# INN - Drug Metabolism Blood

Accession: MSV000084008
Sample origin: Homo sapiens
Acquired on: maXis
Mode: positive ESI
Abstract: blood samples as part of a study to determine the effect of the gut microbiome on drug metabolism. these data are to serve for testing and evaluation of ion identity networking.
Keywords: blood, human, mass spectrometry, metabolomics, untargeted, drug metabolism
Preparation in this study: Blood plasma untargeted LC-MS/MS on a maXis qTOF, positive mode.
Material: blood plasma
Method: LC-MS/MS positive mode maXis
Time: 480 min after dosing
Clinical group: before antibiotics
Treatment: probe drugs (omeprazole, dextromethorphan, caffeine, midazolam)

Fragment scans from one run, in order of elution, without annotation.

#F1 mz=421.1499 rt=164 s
Mass	Relative intensity
421.1459	999
377.9851	88
351.1939	77
256.8749	74
255.1055	126
248.1149	83
245.1153	79
244.9888	108
239.0588	81
186.0361	74

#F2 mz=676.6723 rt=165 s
Mass	Relative intensity
676.6705	999
671.9998	278
671.0034	774
670.6671	845
421.1446	544
412.2580	865
299.1691	395
242.1536	465
104.0545	298
86.0972	278

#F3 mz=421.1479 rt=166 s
Mass	Relative intensity
421.1460	999
398.1152	131
390.6539	119
341.1360	146
297.9781	128
295.1980	93
287.1248	102
246.1138	163
245.1145	579
173.0580	119

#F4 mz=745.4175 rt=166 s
Mass	Relative intensity
745.4175	999
670.6072	66
553.3141	113
547.2473	82
463.1690	77
395.9881	62
391.7307	82
241.0712	84
161.0676	72
121.0693	61

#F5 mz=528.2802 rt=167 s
Mass	Relative intensity
519.3036	108
453.7296	97
437.2218	165
397.1824	134
374.0907	100
251.1520	104
251.1262	102
189.9909	95
132.1007	271
86.0961	999

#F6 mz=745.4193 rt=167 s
Mass	Relative intensity
745.4182	793
743.3813	383
743.0433	378
684.4009	304
376.1651	231
375.1685	999
358.1469	349
226.1202	400
216.0993	498
150.0594	228

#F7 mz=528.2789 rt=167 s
Mass	Relative intensity
453.7270	81
439.7434	81
437.2247	118
418.4711	72
388.1787	77
245.1849	116
220.1575	86
159.0927	131
132.1035	999
86.0958	670

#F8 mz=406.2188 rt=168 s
Mass	Relative intensity
406.2178	999
278.1516	81
210.1073	106
195.1372	134
167.1443	72
166.0924	108
149.1377	131
129.1019	81
120.0814	78
97.1027	81

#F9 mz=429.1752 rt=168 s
Mass	Relative intensity
429.1758	422
426.9142	102
377.1219	122
323.1587	132
311.9382	87
253.1417	999
234.9988	99
231.1004	85
191.1060	179
181.0604	89

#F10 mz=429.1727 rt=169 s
Mass	Relative intensity
429.1746	486
400.1047	217
399.0574	191
325.1014	186
254.1422	228
253.1426	999
234.0150	191
223.0139	269
163.0738	238
158.9592	186

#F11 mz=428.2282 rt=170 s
Mass	Relative intensity
428.2307	999
417.2449	82
412.1817	73
394.9099	75
343.0938	82
318.0980	75
272.9709	102
253.1448	210
208.9899	86
164.9843	71

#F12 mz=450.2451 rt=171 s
Mass	Relative intensity
450.2428	999
435.1398	50
414.2421	55
400.0172	60
274.1396	84
272.0066	79
202.0850	67
164.9259	70
154.0368	100
136.0776	48
